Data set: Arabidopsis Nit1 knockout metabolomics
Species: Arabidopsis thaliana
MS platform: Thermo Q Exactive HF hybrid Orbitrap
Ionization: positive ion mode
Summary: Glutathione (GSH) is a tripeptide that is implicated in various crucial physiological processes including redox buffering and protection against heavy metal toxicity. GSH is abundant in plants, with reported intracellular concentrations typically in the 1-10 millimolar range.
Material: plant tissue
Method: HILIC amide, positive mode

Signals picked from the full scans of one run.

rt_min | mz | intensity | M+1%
8.78 | 199.1888 | 1.1e6 | -
8.81 | 615.2417 | 3.6e6 | -
8.81 | 129.3153 | 3.0e6 | -
8.81 | 129.8769 | 1.4e6 | -
8.81 | 132.3997 | 1.3e6 | -
8.82 | 115.0997 | 2.8e6 | -
8.82 | 97.0761 | 6.8e6 | -
8.82 | 524.5213 | 6.2e6 | -
8.82 | 129.3130 | 5.4e6 | -
8.82 | 132.9818 | 5.1e6 | -
8.82 | 153.1113 | 1.2e6 | -
8.83 | 73.0637 | 2.0e6 | -
8.84 | 132.9836 | 4.4e6 | -
8.84 | 297.2278 | 2.3e6 | -
8.84 | 248.2083 | 1.7e6 | -
8.84 | 173.0211 | 1.5e6 | -
8.85 | 114.1049 | 5.3e6 | -
8.85 | 131.5419 | 4.3e6 | -
8.85 | 130.7183 | 4.1e6 | -
8.85 | 261.2514 | 2.5e6 | -
8.85 | 433.2646 | 1.8e6 | -
8.86 | 130.7158 | 2.8e6 | -
8.86 | 131.5444 | 2.5e6 | -
8.86 | 577.4693 | 1.5e6 | -
8.86 | 204.1477 | 1.3e6 | -
8.86 | 333.2723 | 6.1e6 | -
8.86 | 263.0334 | 1.2e6 | -
8.86 | 189.1735 | 1.2e6 | -
8.87 | 162.0762 | 2.7e6 | -
8.87 | 180.0868 | 1.9e6 | -
8.88 | 180.0322 | 1.2e6 | -
8.88 | 66.0684 | 5.5e6 | -
8.89 | 348.0707 | 6.2e6 | 6
8.89 | 151.6255 | 3.1e6 | -
8.89 | 325.2505 | 1.5e6 | -
8.92 | 301.1144 | 2.8e6 | -
8.92 | 232.1197 | 1.4e6 | -
8.92 | 287.1352 | 1.3e6 | -
8.92 | 336.0961 | 1.2e6 | -
8.93 | 183.0865 | 1.4e6 | -
8.93 | 244.2021 | 1.3e6 | -
8.93 | 161.1397 | 2.2e6 | -
8.93 | 141.0004 | 1.8e6 | -
8.95 | 219.0978 | 9.4e6 | 9
8.95 | 286.1135 | 5.5e6 | 8
8.95 | 471.1040 | 5.0e6 | 19
8.95 | 131.1028 | 1.8e6 | -
8.95 | 97.0762 | 1.8e6 | -
8.96 | 219.1706 | 3.9e6 | 15
8.96 | 131.1246 | 7.9e6 | -
8.97 | 170.0925 | 3.6e6 | 6
8.97 | 289.1510 | 2.0e6 | -
8.97 | 337.1244 | 1.3e6 | -
8.97 | 168.9897 | 1.1e6 | -
8.98 | 231.0979 | 2.9e6 | -
8.98 | 325.0434 | 2.1e6 | -
8.98 | 289.2238 | 1.5e6 | -
8.98 | 439.2511 | 1.3e6 | -
9.00 | 199.1317 | 4.6e6 | 13
9.01 | 258.1451 | 9.4e6 | 12
9.01 | 206.1521 | 6.6e6 | 25
9.01 | 170.0578 | 2.7e6 | -
9.01 | 746.2354 | 1.5e6 | -
9.01 | 256.1295 | 1.4e6 | -
9.01 | 120.0656 | 1.3e6 | -
9.01 | 205.0821 | 8.1e6 | 8
9.01 | 291.1189 | 6.8e6 | -
9.01 | 258.1103 | 2.4e6 | 7
9.01 | 273.1084 | 2.3e6 | 8
9.01 | 77.2806 | 1.9e6 | -
9.01 | 61.0219 | 1.7e6 | -
9.01 | 245.0901 | 1.6e6 | -
9.01 | 353.1558 | 1.4e6 | -
9.01 | 77.2820 | 1.1e6 | -
9.01 | 266.0748 | 1.1e6 | -
9.01 | 61.0229 | 1.1e6 | -
9.03 | 188.1507 | 9.5e6 | 8
9.03 | 184.0575 | 1.2e6 | -
9.04 | 187.0713 | 7.2e6 | 7
9.04 | 184.1169 | 1.9e6 | -
9.04 | 184.0887 | 1.4e6 | -
9.04 | 100.0758 | 7.2e6 | -
9.05 | 353.1240 | 2.3e6 | -
9.05 | 247.1767 | 2.1e6 | -
9.05 | 206.0553 | 1.8e6 | -
9.05 | 550.2061 | 1.6e6 | -
9.05 | 222.0294 | 1.5e6 | -
9.06 | 492.1955 | 4.0e6 | 15
9.06 | 289.2238 | 1.6e6 | -
9.06 | 146.0813 | 1.5e6 | -
9.06 | 91.7829 | 1.2e6 | -
9.06 | 131.1246 | 2.9e6 | -
9.06 | 184.0580 | 2.4e6 | -
9.07 | 132.1263 | 6.2e6 | -
9.07 | 124.9999 | 4.0e6 | -
9.07 | 304.1507 | 2.5e6 | -
9.07 | 296.1610 | 2.3e6 | -
9.07 | 131.1368 | 1.4e6 | -
9.07 | 233.6551 | 1.2e6 | -
9.08 | 91.0582 | 3.7e6 | -
9.08 | 119.0532 | 1.9e6 | -
9.08 | 187.1617 | 1.7e6 | -
9.08 | 183.3870 | 1.3e6 | -
9.08 | 185.1284 | 7.6e6 | 21
9.08 | 136.0574 | 2.2e6 | -
9.08 | 183.3890 | 1.7e6 | -
9.08 | 184.7625 | 1.7e6 | -
9.08 | 70.0289 | 1.1e6 | -
9.09 | 74.0237 | 8.4e6 | -
9.09 | 321.1294 | 8.2e6 | 17
9.09 | 369.2499 | 6.5e6 | 18
9.09 | 174.1603 | 5.5e6 | -
9.09 | 185.0708 | 4.6e6 | -
9.09 | 163.0713 | 1.7e6 | -
9.09 | 181.0608 | 1.6e6 | -
9.09 | 309.1085 | 1.2e6 | -
9.10 | 86.0965 | 1.9e6 | -
9.10 | 321.1773 | 1.8e6 | -
9.10 | 313.1697 | 1.6e6 | -
9.10 | 104.1071 | 1.2e6 | -
9.10 | 343.2343 | 1.9e6 | -
9.10 | 218.1866 | 1.5e6 | -
9.10 | 188.1395 | 1.3e6 | -
9.11 | 172.1208 | 2.1e6 | -
9.12 | 176.1414 | 3.4e6 | -
9.12 | 130.1228 | 2.7e6 | -
9.12 | 188.1505 | 1.8e6 | -
9.12 | 238.0382 | 8.7e6 | 8
9.12 | 184.0872 | 2.3e6 | -
9.13 | 190.1319 | 3.3e6 | -
9.13 | 184.0887 | 1.5e6 | -
9.14 | 142.0265 | 3.9e6 | -
9.14 | 258.1562 | 2.1e6 | -
9.14 | 300.1194 | 8.2e6 | 17
9.14 | 321.1295 | 7.7e6 | -
9.14 | 273.1084 | 4.2e6 | -
9.14 | 252.1079 | 4.0e6 | -
9.14 | 360.1505 | 3.7e6 | 8
9.14 | 77.2806 | 3.3e6 | -
9.14 | 77.2820 | 2.0e6 | -
9.14 | 342.1399 | 2.0e6 | -
9.14 | 261.0545 | 1.3e6 | -
9.14 | 323.1090 | 1.2e6 | -
9.14 | 270.1007 | 1.2e6 | -
9.15 | 205.0823 | 3.4e6 | -
9.15 | 344.1344 | 1.5e6 | -
9.15 | 98.9842 | 2.8e6 | -
9.16 | 190.1574 | 7.9e6 | -
9.16 | 84.0809 | 4.5e6 | -
9.16 | 189.8764 | 1.8e6 | -
9.16 | 372.2259 | 1.8e6 | -
9.16 | 188.4465 | 1.6e6 | -
9.17 | 186.0209 | 1.7e6 | -
9.17 | 192.3786 | 1.6e6 | -
9.17 | 278.1065 | 1.2e6 | -
9.17 | 144.1384 | 1.2e6 | -
9.17 | 276.1192 | 7.3e6 | 11
9.17 | 189.8793 | 1.3e6 | -
9.18 | 100.0758 | 6.8e6 | -
9.18 | 128.0707 | 5.8e6 | 5
9.18 | 124.0960 | 1.6e6 | -
9.19 | 219.0977 | 2.2e6 | -
9.19 | 244.1659 | 2.1e6 | -
9.19 | 61.5440 | 1.1e6 | -
9.20 | 292.1030 | 7.6e6 | 12
9.20 | 250.0923 | 5.7e6 | 10
9.20 | 259.0927 | 5.3e6 | 12
9.20 | 220.0818 | 4.7e6 | -
9.20 | 238.0922 | 3.4e6 | -
9.20 | 177.0871 | 3.1e6 | -
9.20 | 256.1295 | 1.9e6 | -
9.20 | 550.1983 | 1.8e6 | -
9.20 | 202.1261 | 1.8e6 | -
9.20 | 266.0874 | 1.1e6 | -
9.20 | 434.1872 | 7.3e6 | 18
9.20 | 395.1300 | 3.5e6 | -
9.20 | 293.0982 | 2.0e6 | -
9.20 | 417.1605 | 1.8e6 | -
9.20 | 255.1077 | 1.6e6 | -
9.20 | 263.0877 | 1.5e6 | -
9.20 | 439.1422 | 1.2e6 | -
9.20 | 360.0703 | 1.2e6 | -
9.20 | 231.0977 | 1.1e6 | -
9.21 | 130.0500 | 8.1e6 | -
9.21 | 256.0853 | 5.5e6 | 7
9.22 | 184.0832 | 2.9e6 | -
9.22 | 305.1458 | 1.3e6 | -
9.23 | 260.1719 | 3.3e6 | 10
9.24 | 492.1925 | 1.4e6 | -
9.24 | 288.1193 | 1.5e6 | -
9.24 | 247.1403 | 1.4e6 | -
9.25 | 344.1949 | 1.8e6 | 16
9.26 | 100.0758 | 7.4e6 | 7
9.26 | 141.0005 | 1.9e6 | -
9.26 | 275.1352 | 7.2e6 | 10
9.26 | 110.0714 | 3.5e6 | -
9.26 | 118.0864 | 2.9e6 | -
9.27 | 263.1717 | 6.7e6 | 10
9.27 | 338.1560 | 3.2e6 | 17
9.27 | 292.1692 | 2.1e6 | -
